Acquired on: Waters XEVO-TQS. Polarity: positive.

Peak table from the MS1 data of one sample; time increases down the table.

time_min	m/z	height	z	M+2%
5.31	520.075	1.2e6	-	-
5.31	466.369	1.1e6	-	-
5.31	450.045	8.8e5	-	-
5.36	427.769	4.5e6	-	-
5.36	427.449	3.2e6	-	-
5.36	394.802	2.3e6	-	-
5.36	421.816	2.2e6	-	-
5.36	428.473	1.8e6	-	-
5.36	428.665	1.2e6	-	-
5.36	377.966	1.1e6	-	-
5.42	427.705	5.4e6	-	-
5.42	428.217	4.1e6	-	-
5.42	395.122	3.0e6	-	-
5.42	428.985	1.4e6	-	-
5.42	303.772	1.4e6	-	-
5.47	427.833	5.2e6	-	-
5.47	427.577	4.0e6	-	-
5.47	428.281	3.3e6	-	-
5.47	465.857	1.8e6	-	-
5.47	465.664	1.6e6	-	-
5.47	337.124	1.0e6	-	-
5.47	449.789	1.0e6	-	-
5.47	429.241	8.6e5	-	-
5.47	395.698	8.4e5	-	-
5.52	507.976	5.8e6	-	-
5.52	428.089	4.7e6	-	-
5.52	427.961	4.7e6	-	-
5.52	427.641	4.5e6	-	-
5.52	507.720	4.4e6	-	-
5.52	427.897	4.3e6	-	-
5.52	508.104	4.2e6	-	-
5.52	508.040	4.0e6	-	-
5.52	427.513	3.7e6	-	-
5.52	394.674	2.8e6	-	-
5.52	508.296	2.7e6	-	-
5.52	422.328	2.0e6	-	-
5.52	136.296	1.2e6	-	-
5.52	422.904	1.2e6	-	-
5.57	507.784	3.9e6	-	-
5.57	304.476	2.4e6	-	-
5.57	428.345	2.2e6	-	-
5.57	378.030	1.5e6	-	-
5.57	465.729	1.3e6	-	-
5.57	429.049	1.1e6	-	-
5.57	441.020	9.9e5	-	-
5.57	371.372	9.6e5	-	-
5.57	305.308	8.3e5	-	-
5.63	508.873	1.4e6	-	-
5.63	428.921	1.1e6	-	-
5.63	305.372	1.1e6	-	-
5.63	563.922	7.5e5	-	-
5.68	422.008	2.1e6	-	-
5.68	563.986	1.5e6	-	-
5.68	144.683	9.3e5	-	-
5.68	456.703	8.5e5	-	-
5.73	427.385	2.7e6	-	-
5.78	529.932	1.5e6	-	-
5.78	358.890	1.4e6	-	-
5.78	118.881	1.3e6	-	-
5.78	529.676	1.3e6	-	-
5.78	358.953	1.2e6	-	-
5.78	492.934	1.2e6	-	-
5.78	529.996	8.7e5	-	-
5.84	465.985	2.2e6	-	-
5.84	371.180	1.9e6	-	-
5.84	135.975	1.6e6	-	-
5.84	530.060	1.3e6	-	-
5.84	508.937	8.6e5	-	-
5.94	507.592	3.8e6	-	-
5.94	507.528	3.4e6	-	-
5.94	508.168	2.6e6	-	-
5.94	278.933	1.5e6	-	-
5.94	508.680	1.5e6	-	-
5.94	119.201	1.4e6	-	-
5.94	428.537	9.8e5	-	-
6.00	466.241	1.5e6	-	-
6.00	125.156	1.3e6	-	-
6.05	164.914	4.4e6	-	-
6.05	124.003	4.0e6	-	-
6.05	123.811	3.9e6	-	-
6.05	165.234	3.7e6	-	-
6.05	124.259	3.3e6	-	-
6.05	123.683	3.2e6	-	-
6.05	395.378	2.3e6	-	-
6.05	421.560	1.7e6	-	-
6.05	142.122	1.5e6	-	-
6.05	145.195	1.2e6	-	-
6.05	529.612	9.1e5	-	-
6.05	149.804	8.9e5	-	-
6.10	124.067	4.8e6	-	-
6.10	98.138	4.6e6	-	-
6.10	123.875	4.0e6	-	-
6.10	165.170	3.9e6	-	-
6.10	138.664	3.9e6	-	-
6.10	164.978	3.6e6	-	-
6.10	164.786	3.6e6	-	-
6.10	124.323	3.6e6	-	-
6.10	165.298	3.3e6	-	-
6.10	140.777	2.5e6	-	-
6.10	182.007	2.3e6	-	-
6.10	140.713	2.1e6	-	-
6.10	140.585	2.0e6	-	-
6.10	179.062	2.0e6	-	-
6.10	297.626	2.0e6	-	-
6.10	162.225	1.9e6	-	-
6.10	256.526	1.8e6	-	-
6.10	125.092	1.8e6	-	-
6.10	161.584	1.7e6	-	-
6.10	142.186	1.7e6	-	-
6.10	97.561	1.6e6	-	-
6.10	164.081	1.6e6	-	-
6.10	183.928	1.6e6	-	-
6.10	124.387	1.6e6	-	-
6.10	141.994	1.6e6	-	-
6.10	278.741	1.5e6	-	-
6.10	135.911	1.2e6	-	-
6.10	183.352	1.2e6	-	-
6.10	564.498	1.1e6	-	-
6.10	304.668	1.0e6	-	-
6.17	181.367	7.2e6	-	-
6.17	140.393	7.1e6	-	-
6.17	158.191	6.3e6	-	-
6.17	157.871	5.6e6	-	-
6.17	200.125	5.0e6	-	-
6.17	98.202	4.8e6	-	-
6.17	98.009	4.8e6	-	-
6.17	157.615	4.1e6	-	-
6.17	256.718	3.8e6	-	-
6.17	198.781	3.7e6	-	-
6.17	199.869	3.6e6	-	-
6.17	198.909	3.6e6	-	-
6.17	178.998	3.6e6	-	-
6.17	200.189	3.3e6	-	-
6.17	138.921	3.2e6	-	-
6.17	199.613	3.2e6	-	-
6.17	98.266	3.2e6	-	-
6.17	199.229	3.1e6	-	-
6.17	255.630	3.1e6	-	-
6.17	199.741	3.0e6	-	-
6.17	297.690	3.0e6	-	-
6.17	199.549	2.9e6	-	-
6.17	256.783	2.9e6	-	-
6.17	256.142	2.7e6	-	-
6.17	255.950	2.6e6	-	-
6.17	255.566	2.5e6	-	-
6.17	257.103	2.4e6	-	-
6.17	257.167	2.3e6	-	-
6.17	142.058	2.3e6	-	-
6.17	182.904	2.2e6	-	-
6.17	303.772	2.1e6	-	-
6.17	141.097	2.1e6	-	-
6.17	213.890	2.1e6	-	-
6.17	135.847	2.0e6	-	-
6.17	98.330	2.0e6	-	-
6.17	182.135	2.0e6	-	-
6.17	140.969	1.9e6	-	-
6.17	213.634	1.9e6	-	-
6.17	182.776	1.7e6	-	-
6.17	182.968	1.7e6	-	-
6.17	182.263	1.6e6	-	-
6.17	181.943	1.4e6	-	-
6.17	138.536	1.4e6	-	-
6.17	149.932	1.1e6	-	-
6.17	125.028	1.1e6	-	-
6.17	143.850	1.0e6	-	-
6.17	415.094	8.8e5	-	-
6.23	180.535	7.1e6	-	-
6.23	158.127	6.1e6	-	-
6.23	139.049	5.4e6	-	-
6.23	157.679	5.4e6	-	-
6.23	199.933	4.9e6	-	-
6.23	157.935	4.8e6	-	-
6.23	97.945	4.7e6	-	-
6.23	97.817	4.1e6	-	-
6.23	297.818	4.1e6	-	-
6.23	199.805	3.8e6	-	-
6.23	138.728	3.7e6	-	-
6.23	138.792	3.7e6	-	-
6.23	138.985	3.6e6	-	-
6.23	97.881	3.6e6	-	-
6.23	200.253	3.6e6	-	-
6.23	297.754	3.6e6	-	-
6.23	298.138	3.5e6	-	-
6.23	255.822	3.1e6	-	-
6.23	256.847	3.1e6	-	-
6.23	297.946	3.0e6	-	-
6.23	199.997	3.0e6	-	-
6.23	298.202	3.0e6	-	-
6.23	198.845	2.8e6	-	-
6.23	97.625	2.8e6	-	-
6.23	256.014	2.8e6	-	-
6.23	213.954	2.6e6	-	-
6.23	297.562	2.5e6	-	-
6.23	256.975	2.5e6	-	-
6.23	257.039	2.5e6	-	-
6.23	256.911	2.4e6	-	-
6.23	298.266	2.4e6	-	-
6.23	180.471	2.2e6	-	-
6.23	255.758	2.2e6	-	-
6.23	256.206	2.2e6	-	-
6.23	256.655	2.1e6	-	-
6.23	298.330	2.1e6	-	-
6.23	179.254	2.1e6	-	-
6.23	178.678	2.0e6	-	-
6.23	158.383	2.0e6	-	-
6.23	214.146	2.0e6	-	-
6.23	141.930	1.9e6	-	-
6.23	213.826	1.8e6	-	-
6.23	182.199	1.8e6	-	-
6.23	213.570	1.8e6	-	-
6.23	256.270	1.7e6	-	-
6.23	215.170	1.7e6	-	-
6.23	256.590	1.7e6	-	-
6.23	255.502	1.6e6	-	-
6.23	199.357	1.5e6	-	-
6.23	141.674	1.5e6	-	-
6.23	171.956	1.4e6	-	-
6.23	297.434	1.4e6	-	-
6.23	166.834	1.3e6	-	-
6.23	136.232	1.3e6	-	-
6.23	214.978	1.3e6	-	-
6.23	215.106	1.3e6	-	-
6.23	143.914	1.3e6	-	-
6.23	150.189	1.2e6	-	-
6.23	166.194	1.1e6	-	-
6.28	157.999	5.7e6	-	-
6.28	158.063	5.7e6	-	-
6.28	157.807	5.1e6	-	-
6.28	157.743	4.9e6	-	-
6.28	200.061	4.7e6	-	-
6.28	158.255	4.7e6	-	-
6.28	98.074	4.5e6	-	-
6.28	138.857	4.0e6	-	-
6.28	298.074	3.5e6	-	-
6.28	97.753	3.3e6	-	-
6.28	298.010	3.3e6	-	-
6.28	255.886	3.2e6	-	-
6.28	198.973	3.0e6	-	-
6.28	199.165	2.9e6	-	-
6.28	297.882	2.8e6	-	-
6.28	97.689	2.7e6	-	-
6.28	161.777	2.7e6	-	-
6.28	139.305	2.6e6	-	-
6.28	139.433	2.5e6	-	-
6.28	279.061	2.4e6	-	-
6.28	200.381	2.4e6	-	-
6.28	140.905	2.4e6	-	-
6.28	198.653	2.4e6	-	-
6.28	161.905	2.3e6	-	-
6.28	214.082	2.3e6	-	-
6.28	199.293	2.2e6	-	-
6.28	256.462	2.2e6	-	-
6.28	214.018	2.2e6	-	-
6.28	257.231	2.2e6	-	-
6.28	178.806	2.2e6	-	-
6.28	198.717	2.1e6	-	-
6.28	140.841	2.0e6	-	-
6.28	255.694	2.0e6	-	-
6.28	157.487	1.9e6	-	-
6.28	184.888	1.6e6	-	-
6.28	214.274	1.5e6	-	-
6.28	140.649	1.4e6	-	-
6.28	144.042	1.3e6	-	-
6.28	141.353	1.2e6	-	-
6.33	199.037	4.4e6	-	-
6.33	157.551	4.4e6	-	-
6.33	139.113	4.2e6	-	-
6.33	139.177	4.0e6	-	-
6.33	199.101	3.3e6	-	-
6.33	199.677	3.2e6	-	-
6.33	158.319	3.1e6	-	-
6.33	213.698	2.8e6	-	-
6.33	200.317	2.5e6	-	-
6.33	332.899	2.4e6	-	-
6.33	297.498	2.3e6	-	-
6.33	183.032	2.2e6	-	-
6.33	178.934	2.1e6	-	-
6.33	198.589	1.8e6	-	-
6.33	181.495	1.8e6	-	-
6.33	172.084	1.8e6	-	-
6.33	181.815	1.5e6	-	-
6.33	181.687	1.5e6	-	-
6.33	144.875	1.4e6	-	-
6.33	172.020	1.4e6	-	-
6.33	181.623	1.4e6	-	-
6.33	136.168	1.3e6	-	-
6.33	180.151	1.3e6	-	-
6.33	180.023	1.2e6	-	-
6.33	158.447	8.5e5	-	-
6.38	507.656	3.5e6	-	-
6.38	181.431	3.4e6	-	-
6.38	161.841	2.3e6	-	-
6.38	141.161	2.2e6	-	-
6.38	140.457	2.1e6	-	-
6.38	162.161	2.1e6	-	-
6.38	278.869	1.9e6	-	-
6.38	278.613	1.3e6	-	-
6.38	179.895	1.2e6	-	-
6.38	143.658	1.1e6	-	-
6.38	508.360	1.1e6	-	-
6.44	178.614	1.7e6	-	-
6.44	215.042	1.6e6	-	-
6.44	529.804	9.7e5	-	-
6.49	123.939	4.5e6	-	-
6.49	178.870	2.3e6	-	-
6.49	333.219	2.2e6	-	-
6.49	466.113	2.2e6	-	-
6.49	141.866	1.8e6	-	-
6.49	163.825	1.8e6	-	-
6.49	178.742	1.7e6	-	-
6.49	162.289	1.5e6	-	-
6.49	172.148	1.4e6	-	-
6.49	164.209	1.4e6	-	-
6.49	507.272	1.4e6	-	-
6.49	149.996	1.4e6	-	-
6.49	178.550	1.0e6	-	-
6.54	162.097	2.4e6	-	-
6.54	181.559	2.4e6	-	-
6.54	422.136	2.1e6	-	-
6.54	161.713	2.0e6	-	-
6.54	183.096	1.8e6	-	-
6.54	508.424	1.4e6	-	-
6.54	144.811	1.3e6	-	-
6.54	166.002	1.3e6	-	-
6.54	181.751	1.1e6	-	-
6.59	124.131	4.4e6	-	-
6.59	165.106	4.2e6	-	-
6.59	164.722	3.8e6	-	-
6.59	139.241	3.7e6	-	-
6.59	508.232	3.7e6	-	-
6.59	165.042	3.6e6	-	-
6.59	164.850	3.1e6	-	-
6.59	138.600	2.6e6	-	-
6.59	163.889	1.9e6	-	-
6.59	165.874	1.7e6	-	-
6.59	529.868	1.2e6	-	-
6.59	183.288	1.2e6	-	-
6.59	466.433	1.1e6	-	-
6.65	124.195	3.9e6	-	-
6.65	164.658	2.5e6	-	-
6.65	135.847	1.1e6	-	-
6.70	279.317	1.6e6	-	-
6.70	465.857	1.4e6	-	-
6.70	348.071	1.3e6	-	-
6.70	165.810	9.8e5	-	-
6.70	545.679	9.7e5	-	-
6.75	493.062	1.4e6	-	-
6.81	163.953	1.0e6	-	-
6.81	119.137	9.1e5	-	-
6.81	465.729	8.0e5	-	-
6.86	428.345	1.7e6	-	-
6.86	119.265	1.3e6	-	-
6.86	422.328	1.3e6	-	-
6.86	279.381	1.2e6	-	-
6.86	278.677	9.5e5	-	-
6.91	507.400	3.3e6	-	-
6.91	359.018	1.6e6	-	-
6.91	145.131	1.4e6	-	-
6.91	466.177	1.1e6	-	-
6.91	119.201	1.0e6	-	-
6.91	333.603	9.8e5	-	-
6.96	179.318	1.9e6	-	-
6.96	150.189	1.1e6	-	-
6.96	145.067	7.6e5	-	-
7.02	466.241	1.6e6	-	-
7.02	332.963	1.1e6	-	-
7.02	178.550	9.2e5	-	-
7.07	198.589	9.8e5	-	-
7.07	162.353	7.8e5	-	-
7.12	199.869	2.3e6	-	-
7.12	279.125	1.3e6	-	-
7.12	509.001	8.9e5	-	-
7.17	304.604	1.6e6	-	-
7.17	422.968	1.0e6	-	-
7.17	257.231	9.5e5	-	-
7.17	144.170	6.5e5	-	-
7.23	98.009	3.4e6	-	-
7.23	214.082	1.7e6	-	-
7.23	421.880	1.5e6	-	-
7.23	421.752	1.5e6	-	-
7.23	394.610	1.3e6	-	-
7.23	256.206	1.2e6	-	-
7.23	150.125	9.6e5	-	-
7.28	181.367	4.0e6	-	-
7.28	200.317	2.8e6	-	-
7.28	140.841	1.4e6	-	-
7.28	256.526	1.3e6	-	-
7.28	219.139	1.3e6	-	-
7.28	140.649	1.3e6	-	-
7.28	149.868	1.2e6	-	-
7.28	161.520	1.1e6	-	-
7.28	179.831	1.1e6	-	-
7.28	213.954	1.1e6	-	-
7.28	182.007	1.0e6	-	-
7.28	256.847	1.0e6	-	-
7.28	140.969	9.9e5	-	-
7.28	163.697	9.8e5	-	-
7.28	150.060	9.3e5	-	-
7.28	278.613	9.1e5	-	-
7.28	157.487	9.0e5	-	-
